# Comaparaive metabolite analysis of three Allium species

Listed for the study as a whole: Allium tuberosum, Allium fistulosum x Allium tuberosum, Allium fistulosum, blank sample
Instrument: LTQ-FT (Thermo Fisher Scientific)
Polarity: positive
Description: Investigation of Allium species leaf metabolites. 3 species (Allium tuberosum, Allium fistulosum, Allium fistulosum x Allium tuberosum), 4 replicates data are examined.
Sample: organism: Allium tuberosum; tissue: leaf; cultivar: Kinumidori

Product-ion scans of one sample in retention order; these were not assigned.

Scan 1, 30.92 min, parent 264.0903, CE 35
ProductMz	Abundance
181.005	2
189.894	6
218.164	9
222.792	8
236.020	5
246.161	6
246.998	6
249.088	100
251.176	4
255.075	4
259.891	3

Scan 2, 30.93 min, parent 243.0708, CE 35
ProductMz	Abundance
74.072	10
143.190	9
146.960	7
159.103	6
167.810	6
169.159	6
171.193	11
183.010	14
187.216	17
197.155	26
198.155	6
199.110	23
202.145	100
204.940	7
220.018	9
221.180	15
225.007	100
234.772	52

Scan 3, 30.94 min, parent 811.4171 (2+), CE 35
ProductMz	Abundance
665.785	6
666.506	6
680.068	51
681.043	7
722.356	7
723.075	8
736.596	100
737.512	18
787.847	9
788.630	12
793.247	6
794.130	4
801.678	6
1065.498	7
1164.568	16
1165.570	9
1221.505	6
1222.525	5

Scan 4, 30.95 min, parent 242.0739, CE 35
ProductMz	Abundance
87.898	12
95.090	16
141.182	8
168.066	17
168.898	9
185.160	35
200.917	35
204.049	70
206.017	46
212.997	11
214.231	29
221.251	77
224.117	100
224.916	28
226.252	14
226.988	20
230.094	22
235.916	44

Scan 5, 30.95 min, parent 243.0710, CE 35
ProductMz	Abundance
88.087	8
131.156	5
145.039	5
173.184	5
185.218	9
188.231	12
189.230	16
197.154	18
199.083	35
201.991	57
205.113	13
207.221	23
211.137	6
211.899	9
223.772	7
227.003	5
234.178	8
235.149	100

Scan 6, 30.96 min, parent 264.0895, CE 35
ProductMz	Abundance
189.948	3
218.072	6
223.070	3
235.988	3
237.043	2
248.165	6
249.018	100
251.108	3
260.054	3

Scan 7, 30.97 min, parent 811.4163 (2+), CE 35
ProductMz	Abundance
665.847	12
666.639	11
680.109	75
681.024	15
722.661	19
728.108	6
736.378	100
737.049	94
788.096	28
793.535	13
801.797	12
994.467	7
1065.487	10
1066.532	8
1164.556	28
1165.522	14
1221.563	9
1222.592	7

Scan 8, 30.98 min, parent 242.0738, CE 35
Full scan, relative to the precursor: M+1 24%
ProductMz	Abundance
120.136	10
157.090	14
168.026	21
176.085	29
182.223	12
186.951	10
195.943	11
199.120	10
200.957	100
204.041	97
205.800	69
211.948	17
219.094	20
221.146	37
221.944	19
222.930	23
224.056	46
225.270	21

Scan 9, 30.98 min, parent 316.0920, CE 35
ProductMz	Abundance
168.024	11
188.156	14
235.975	19
256.108	12
261.082	100
263.151	17
272.067	10
273.061	22
275.209	14
280.024	87
287.044	26
288.128	42
293.246	19
294.981	25
298.328	91
299.725	61
301.351	13
309.865	37

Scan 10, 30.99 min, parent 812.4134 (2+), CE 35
ProductMz	Abundance
666.226	6
667.066	9
680.238	16
681.044	42
722.789	4
723.653	10
737.159	100
738.025	33
789.060	21
794.531	10
802.726	8
1066.557	5
1067.493	5
1164.656	4
1165.619	10
1166.579	13
1167.572	5
1223.589	4

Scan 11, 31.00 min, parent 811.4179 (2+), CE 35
ProductMz	Abundance
666.081	12
679.785	24
680.487	28
722.405	8
723.045	8
727.797	5
736.589	100
737.495	19
788.120	19
793.253	7
801.783	7
994.427	4
1065.425	8
1066.392	5
1164.526	16
1165.538	10
1221.549	6
1222.554	4

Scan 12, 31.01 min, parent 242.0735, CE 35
ProductMz	Abundance
121.159	22
135.088	65
167.919	14
180.922	13
182.897	23
196.103	55
198.108	70
199.119	25
201.180	75
203.977	79
205.059	14
206.126	86
214.058	34
218.909	19
223.090	56
224.098	100
225.048	67
233.219	44

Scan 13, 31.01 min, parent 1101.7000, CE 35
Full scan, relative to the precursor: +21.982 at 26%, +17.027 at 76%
ProductMz	Abundance
339.187	8
485.343	22
486.211	21
487.357	7
607.442	16
608.341	11
647.297	22
648.327	36
665.238	94
666.288	100
835.595	8
892.496	10
893.359	8
971.453	8
1043.485	10
1044.543	26
1083.713	10
1084.598	39

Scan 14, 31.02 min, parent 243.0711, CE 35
ProductMz	Abundance
102.110	9
141.115	7
174.874	9
187.183	17
189.033	7
196.947	17
199.021	28
199.870	21
201.911	79
207.103	12
212.799	7
214.128	9
215.045	9
216.900	8
217.893	6
225.159	100
225.891	7
227.245	21

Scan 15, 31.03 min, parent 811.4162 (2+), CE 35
ProductMz	Abundance
666.070	14
680.080	48
680.985	9
722.330	5
723.092	8
727.633	4
736.609	100
737.436	17
787.867	12
788.544	12
793.137	8
794.085	5
801.987	6
1065.594	6
1164.550	16
1165.589	11
1221.495	6
1222.588	5

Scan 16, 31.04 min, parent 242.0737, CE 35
ProductMz	Abundance
76.930	15
102.112	11
116.073	22
122.005	12
138.135	18
178.211	10
186.138	13
197.157	15
200.138	11
201.245	14
204.047	86
205.890	68
221.170	16
224.230	100
225.251	13
228.278	23
234.119	16
235.049	32

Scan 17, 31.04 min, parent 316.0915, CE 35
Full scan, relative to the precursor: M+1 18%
ProductMz	Abundance
244.249	14
260.899	27
270.110	8
272.789	17
273.820	14
275.013	36
279.000	24
283.264	11
287.173	7
288.087	20
292.798	12
297.173	26
298.054	100
301.120	9
302.298	7
303.749	6
305.142	6
307.037	8

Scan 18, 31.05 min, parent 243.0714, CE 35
ProductMz	Abundance
118.874	11
130.823	14
145.106	9
147.038	34
170.831	32
187.148	13
188.857	15
198.938	20
202.093	100
213.103	13
214.204	16
217.269	15
219.139	10
221.147	22
222.948	9
225.050	95
225.977	33
234.020	12

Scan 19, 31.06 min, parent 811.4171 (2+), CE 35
ProductMz	Abundance
665.850	7
666.561	8
679.806	27
680.557	31
722.368	7
723.038	9
727.727	5
736.599	100
737.614	14
787.867	9
788.669	11
793.224	7
801.720	7
1065.544	6
1164.625	16
1165.583	10
1221.575	6
1222.643	5

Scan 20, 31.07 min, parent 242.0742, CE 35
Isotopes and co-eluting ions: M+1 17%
ProductMz	Abundance
71.935	22
101.999	49
123.045	25
166.128	30
167.901	28
171.059	30
196.181	65
197.026	35
204.100	47
205.955	21
207.051	23
211.947	28
216.091	24
220.915	29
223.130	45
224.231	46
227.026	66
233.273	100

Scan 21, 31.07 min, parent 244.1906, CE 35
ProductMz	Abundance
202.060	4
226.186	100

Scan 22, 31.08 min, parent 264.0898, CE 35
ProductMz	Abundance
189.930	4
218.059	10
223.006	7
235.919	3
240.800	2
245.305	3
246.150	5
247.127	4
248.975	100
251.052	3
254.873	4
259.897	3

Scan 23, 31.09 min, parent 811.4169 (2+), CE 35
ProductMz	Abundance
665.824	8
666.539	8
680.153	49
681.031	7
722.359	7
723.095	9
727.768	5
736.560	100
737.606	18
787.807	8
788.460	13
793.251	7
1065.505	6
1066.530	5
1164.543	17
1165.594	11
1221.618	6
1222.574	5

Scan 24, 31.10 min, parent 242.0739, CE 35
ProductMz	Abundance
116.033	23
159.880	18
168.189	55
168.974	41
170.220	24
172.200	34
178.095	46
185.897	35
197.208	21
198.200	15
200.118	54
200.864	65
212.105	21
218.885	25
220.196	38
220.984	33
223.227	100
224.134	96

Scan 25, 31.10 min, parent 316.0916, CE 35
ProductMz	Abundance
208.196	8
216.260	7
240.180	6
241.932	6
256.218	11
259.163	6
260.999	31
267.837	17
272.030	7
273.103	27
275.014	17
279.112	11
282.006	11
286.162	9
288.297	33
289.059	7
292.905	13
298.108	100

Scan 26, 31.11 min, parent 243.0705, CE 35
ProductMz	Abundance
103.123	4
131.074	8
143.081	4
172.095	10
175.080	22
178.891	10
181.032	5
197.039	25
199.026	32
201.890	100
205.046	7
208.167	6
213.100	8
214.992	13
220.121	14
225.211	84
228.111	8
235.295	48

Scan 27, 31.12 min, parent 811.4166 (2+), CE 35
ProductMz	Abundance
665.769	5
666.529	5
680.104	46
680.996	11
722.622	14
736.603	100
737.466	18
788.096	15
789.119	5
793.575	7
801.955	4
994.479	4
1065.463	6
1066.483	4
1164.511	14
1165.552	10
1221.627	6
1222.617	4

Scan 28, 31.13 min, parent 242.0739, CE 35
ProductMz	Abundance
102.071	18
119.944	12
135.088	10
152.113	14
156.958	37
178.154	14
179.186	9
198.135	29
200.855	24
203.783	26
204.910	20
206.072	25
210.060	10
214.120	29
220.983	26
223.117	20
224.097	100
227.117	20

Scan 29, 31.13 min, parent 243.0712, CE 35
ProductMz	Abundance
87.980	7
128.862	13
151.127	9
154.884	16
156.914	8
159.103	14
184.901	8
198.038	20
198.764	8
204.829	21
207.140	9
209.170	9
212.091	16
222.800	26
225.143	100
227.265	22
227.995	16
236.223	12

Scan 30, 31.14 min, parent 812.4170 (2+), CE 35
ProductMz	Abundance
666.723	9
667.511	4
680.391	25
681.078	29
722.954	6
723.670	9
736.708	23
737.518	100
738.525	6
788.883	15
789.540	11
794.547	7
802.810	6
1067.501	5
1165.553	7
1166.592	14
1167.548	4
1223.572	5

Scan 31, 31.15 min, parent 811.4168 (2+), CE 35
ProductMz	Abundance
665.797	6
666.532	7
680.073	49
680.982	10
722.596	11
736.584	100
737.455	20
788.088	16
788.955	4
793.163	7
794.042	5
801.718	7
994.382	4
1065.397	6
1164.518	15
1165.554	10
1221.559	7
1222.648	5

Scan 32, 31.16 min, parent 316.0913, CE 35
ProductMz	Abundance
117.147	13
190.175	12
251.293	18
255.292	39
256.272	17
258.038	18
261.019	91
270.049	17
272.725	24
274.130	12
274.937	46
278.230	16
279.170	23
284.109	12
288.028	40
298.145	100
299.799	12
300.922	19

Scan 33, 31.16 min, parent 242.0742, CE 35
ProductMz	Abundance
116.113	51
120.118	20
121.087	30
130.081	35
169.811	19
178.100	30
196.094	24
200.106	30
201.054	50
204.209	71
206.182	49
210.075	23
214.186	44
216.239	58
220.796	99
224.263	100
226.149	20
232.118	35

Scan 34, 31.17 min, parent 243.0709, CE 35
ProductMz	Abundance
143.159	12
157.169	6
159.064	15
168.960	22
174.018	7
189.027	7
193.091	26
198.202	10
199.141	21
201.246	15
202.035	78
214.072	39
219.755	7
225.228	100
226.135	7
227.204	17
230.093	7
233.854	32

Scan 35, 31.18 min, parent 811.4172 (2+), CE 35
ProductMz	Abundance
665.757	5
666.532	8
680.061	47
681.055	11
722.445	7
723.066	7
736.610	100
737.570	15
788.140	18
789.172	4
793.168	6
801.746	5
1065.452	7
1164.525	14
1165.512	9
1166.533	4
1221.570	6
1222.647	4

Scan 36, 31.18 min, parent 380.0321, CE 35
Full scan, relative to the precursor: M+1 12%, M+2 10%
ProductMz	Abundance
311.909	100
339.145	2

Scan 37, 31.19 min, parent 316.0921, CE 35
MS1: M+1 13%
ProductMz	Abundance
143.921	23
201.106	19
238.242	19
246.007	23
255.316	44
256.156	23
259.100	57
261.215	53
273.024	97
274.165	25
274.896	80
295.073	44
297.362	54
298.344	100
298.948	24
300.100	23
300.914	41
307.149	22

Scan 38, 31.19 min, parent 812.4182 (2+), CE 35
ProductMz	Abundance
666.242	9
667.056	16
680.172	27
680.858	48
681.507	20
722.880	10
723.639	19
728.523	9
736.766	54
737.368	100
738.013	48
789.055	37
794.417	12
802.634	15
1066.449	9
1165.528	19
1166.576	20
1223.585	8

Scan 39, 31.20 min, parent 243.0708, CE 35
ProductMz	Abundance
107.116	14
116.069	6
121.092	8
158.186	5
187.954	4
199.057	23
205.224	4
206.906	9
210.840	18
214.177	6
222.277	40
224.217	5
225.195	77
225.979	24
228.189	7
229.205	30
230.737	18
235.290	100

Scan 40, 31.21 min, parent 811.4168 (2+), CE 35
ProductMz	Abundance
666.096	25
680.052	91
681.049	17
722.320	14
723.097	15
736.305	100
736.905	81
737.551	25
787.817	19
788.529	24
793.136	14
794.036	8
801.895	11
1065.530	14
1164.565	27
1165.549	17
1221.574	12
1222.612	9

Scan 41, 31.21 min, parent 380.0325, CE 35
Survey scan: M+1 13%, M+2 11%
ProductMz	Abundance
311.284	11
311.947	100

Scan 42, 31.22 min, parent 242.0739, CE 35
ProductMz	Abundance
88.058	18
108.981	7
156.188	12
166.974	14
170.193	14
183.188	10
196.085	21
199.178	10
200.889	98
204.064	41
206.070	39
210.200	20
213.268	18
224.143	100
224.838	9
227.164	24
233.145	18
234.225	42

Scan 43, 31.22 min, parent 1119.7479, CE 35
ProductMz	Abundance
498.702	39
717.122	25
837.809	55
927.453	24
967.181	49
1039.350	27
1054.860	86
1097.620	100
1101.505	61
1103.411	8

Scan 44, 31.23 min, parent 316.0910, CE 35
ProductMz	Abundance
109.109	14
215.207	11
226.235	13
230.287	10
244.244	10
251.142	11
261.218	20
270.124	38
273.169	26
275.062	53
288.191	51
297.128	42
298.119	100
299.986	14
301.087	24
306.857	37
308.005	23
310.801	35

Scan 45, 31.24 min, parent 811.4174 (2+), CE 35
ProductMz	Abundance
666.106	20
679.888	53
680.529	45
722.620	19
728.003	10
736.309	88
737.020	100
788.158	34
789.004	9
793.422	16
801.699	15
994.518	7
1065.468	13
1066.518	8
1164.543	29
1165.518	18
1221.466	8
1222.557	10

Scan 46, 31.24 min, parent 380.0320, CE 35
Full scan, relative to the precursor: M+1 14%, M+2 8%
ProductMz	Abundance
311.952	100

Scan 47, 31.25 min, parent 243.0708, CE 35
ProductMz	Abundance
131.049	10
154.039	7
160.839	6
171.193	7
185.180	18
199.030	18
200.194	6
201.918	100
204.993	10
207.053	10
215.009	15
216.122	9
219.963	14
221.051	6
225.256	61
226.042	7
234.246	16
235.266	95

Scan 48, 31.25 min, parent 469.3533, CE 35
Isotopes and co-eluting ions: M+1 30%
ProductMz	Abundance
247.255	9
321.371	9
333.705	9
353.059	13
355.148	18
356.100	6
382.300	9
409.292	9
423.260	6
425.065	39
426.005	25
432.793	7
436.988	7
450.537	6
451.167	54
452.886	100
453.976	57
455.037	22

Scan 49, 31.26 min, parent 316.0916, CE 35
ProductMz	Abundance
130.113	12
150.014	7
212.224	7
225.978	8
242.192	12
255.285	7
261.034	26
271.759	9
274.137	10
275.072	57
287.020	6
288.067	17
297.053	26
298.160	100
300.995	10
307.315	19
307.989	10
309.298	8

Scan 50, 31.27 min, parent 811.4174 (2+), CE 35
ProductMz	Abundance
665.819	8
666.527	6
680.107	46
680.958	10
722.636	13
736.540	100
737.497	20
788.136	17
789.044	7
793.156	7
793.851	3
801.715	8
1065.441	8
1164.486	17
1165.453	11
1166.484	4
1221.561	5
1222.618	6

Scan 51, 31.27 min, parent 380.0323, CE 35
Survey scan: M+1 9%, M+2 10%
ProductMz	Abundance
310.060	3
311.207	17
311.949	100

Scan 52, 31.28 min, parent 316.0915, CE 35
ProductMz	Abundance
147.145	9
235.131	10
259.247	11
260.987	33
271.859	12
273.187	26
274.066	32
274.977	24
275.976	11
282.841	21
288.156	50
288.966	9
292.915	12
297.350	49
298.142	100
299.184	9
308.085	39
309.081	8

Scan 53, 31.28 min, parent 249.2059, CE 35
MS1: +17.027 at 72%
ProductMz	Abundance
115.048	57
117.079	21
173.216	100
174.917	11
192.942	8
203.185	6
205.015	73
206.147	24
207.234	8
208.075	32
221.056	26
221.995	11
223.079	15
225.840	9
230.907	16
233.057	21
240.065	6
241.107	6

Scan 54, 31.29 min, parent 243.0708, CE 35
ProductMz	Abundance
79.077	9
87.931	13
109.136	16
121.056	26
131.110	10
136.880	10
143.100	37
147.076	11
173.037	17
187.070	12
196.777	50
198.960	42
202.141	100
214.966	26
225.057	49
227.799	14
232.156	11
233.968	13

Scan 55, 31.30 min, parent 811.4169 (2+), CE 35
ProductMz	Abundance
666.064	12
680.099	56
681.084	8
722.362	7
723.045	9
727.619	4
736.572	100
737.485	19
787.786	10
788.692	14
793.170	7
794.184	4
801.825	7
1065.469	7
1164.505	16
1165.493	8
1166.500	5
1221.538	8

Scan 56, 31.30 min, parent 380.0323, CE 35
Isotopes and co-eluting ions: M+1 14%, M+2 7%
ProductMz	Abundance
311.855	100

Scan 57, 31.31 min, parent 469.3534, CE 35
ProductMz	Abundance
298.229	14
331.159	13
352.999	19
354.658	19
355.271	8
376.978	21
382.353	9
399.088	9
404.982	9
411.075	9
423.904	12
425.057	32
425.949	15
427.511	14
440.978	10
451.243	38
452.877	100
453.876	46

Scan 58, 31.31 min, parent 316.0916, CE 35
ProductMz	Abundance
162.130	8
188.162	6
195.041	12
204.152	8
242.252	7
250.114	15
260.147	22
261.111	26
261.851	14
268.087	12
270.311	17
274.788	41
279.046	21
288.338	22
297.231	41
298.211	100
300.911	22
307.868	16

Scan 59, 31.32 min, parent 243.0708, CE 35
ProductMz	Abundance
84.943	6
93.057	7
94.951	9
130.146	9
157.145	4
163.192	6
172.164	14
199.033	100
199.840	12
200.993	18
201.954	89
211.181	6
214.879	30
215.940	12
216.849	16
224.179	9
225.085	94
228.092	29

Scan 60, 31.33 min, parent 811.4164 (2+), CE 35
ProductMz	Abundance
666.083	13
679.816	23
680.558	27
722.394	7
723.090	6
727.762	4
736.583	100
737.519	19
788.128	15
789.082	5
793.419	5
794.102	5
801.702	7
1065.456	6
1164.543	16
1165.595	12
1221.569	6
1222.569	4

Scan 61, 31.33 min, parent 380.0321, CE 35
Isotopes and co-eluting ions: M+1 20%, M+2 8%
ProductMz	Abundance
311.895	100

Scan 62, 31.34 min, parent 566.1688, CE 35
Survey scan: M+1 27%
ProductMz	Abundance
338.224	8
437.849	8
438.944	26
461.251	9
472.958	7
480.394	11
481.155	8
506.499	15
520.125	7
521.156	11
522.238	11
523.385	11
523.987	34
524.998	100
536.515	7
547.247	15
548.057	19
550.113	7

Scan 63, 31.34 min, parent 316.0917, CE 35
ProductMz	Abundance
162.100	9
186.224	9
231.149	10
235.910	14
242.118	11
261.044	10
270.287	16
272.023	14
273.217	43
274.122	11
274.910	20
279.729	13
283.067	10
287.322	18
288.283	85
289.335	10
297.206	46
298.165	100

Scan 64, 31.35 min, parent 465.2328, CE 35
ProductMz	Abundance
199.207	19
225.208	22
243.142	26
370.149	16
377.148	20
395.739	19
405.054	17
419.233	58
423.244	66
423.957	52
426.482	24
435.096	41
440.100	18
447.007	100
449.240	37
450.226	25
455.840	29
461.839	17

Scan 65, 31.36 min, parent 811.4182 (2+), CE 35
ProductMz	Abundance
666.036	13
666.901	5
680.097	56
681.152	11
722.683	16
727.773	5
736.603	100
737.509	21
788.082	21
789.052	6
793.161	7
801.851	8
994.456	4
1065.601	9
1164.548	20
1165.569	11
1221.573	8
1222.659	5

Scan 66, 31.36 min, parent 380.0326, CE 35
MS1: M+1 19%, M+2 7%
ProductMz	Abundance
311.891	100

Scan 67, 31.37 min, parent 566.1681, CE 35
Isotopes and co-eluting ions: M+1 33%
ProductMz	Abundance
353.098	4
398.306	5
437.982	11
439.162	13
445.213	3
472.716	4
479.999	4
503.214	6
519.857	5
521.133	9
523.912	40
524.939	100
543.056	6
544.094	4
547.062	14
548.224	18
549.586	4
550.780	5

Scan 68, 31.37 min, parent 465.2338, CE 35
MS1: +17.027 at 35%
ProductMz	Abundance
233.211	13
243.192	27
333.128	22
370.267	14
371.310	28
374.764	20
375.946	16
391.244	22
405.178	29
423.387	100
429.159	25
431.266	14
434.317	22
441.052	16
442.428	45
446.513	74
447.256	89
456.260	91

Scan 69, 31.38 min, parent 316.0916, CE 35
ProductMz	Abundance
258.186	8
261.121	45
270.144	23
273.119	9
274.104	36
275.078	28
276.131	5
280.238	6
288.137	46
289.089	7
292.148	7
292.836	15
297.327	31
298.177	100
298.898	9
303.342	8
305.142	5
306.668	10

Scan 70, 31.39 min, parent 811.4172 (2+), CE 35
ProductMz	Abundance
666.054	13
679.795	27
680.503	30
722.400	7
723.038	8
736.596	100
737.555	13
787.874	12
788.507	11
793.193	7
794.146	4
801.660	7
994.452	5
1065.490	7
1164.558	16
1165.560	10
1221.599	5
1222.587	4

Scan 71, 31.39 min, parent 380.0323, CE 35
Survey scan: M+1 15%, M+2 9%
ProductMz	Abundance
311.300	14
312.024	100

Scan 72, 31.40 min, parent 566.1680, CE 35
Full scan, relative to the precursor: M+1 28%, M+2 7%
ProductMz	Abundance
353.338	7
437.945	15
439.079	11
463.529	6
472.529	8
473.746	6
481.034	7
506.040	6
519.885	5
521.106	17
523.963	58
525.056	100
537.854	6
542.265	8
545.673	7
547.188	12
548.161	28
549.872	9

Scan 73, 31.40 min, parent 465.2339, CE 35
ProductMz	Abundance
320.849	14
351.021	15
373.182	23
379.296	42
390.844	13
417.039	12
419.057	22
423.304	22
424.042	85
424.888	13
428.826	30
438.762	15
444.191	31
446.736	100
447.381	49
449.171	21
456.064	32
457.456	17

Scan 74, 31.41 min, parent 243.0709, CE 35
ProductMz	Abundance
88.057	16
102.071	5
135.171	13
145.184	6
172.172	7
185.101	6
187.170	8
196.776	18
198.254	17
199.023	37
201.995	100
204.825	6
215.096	9
221.244	23
225.170	67
227.211	14
236.296	17
240.896	7
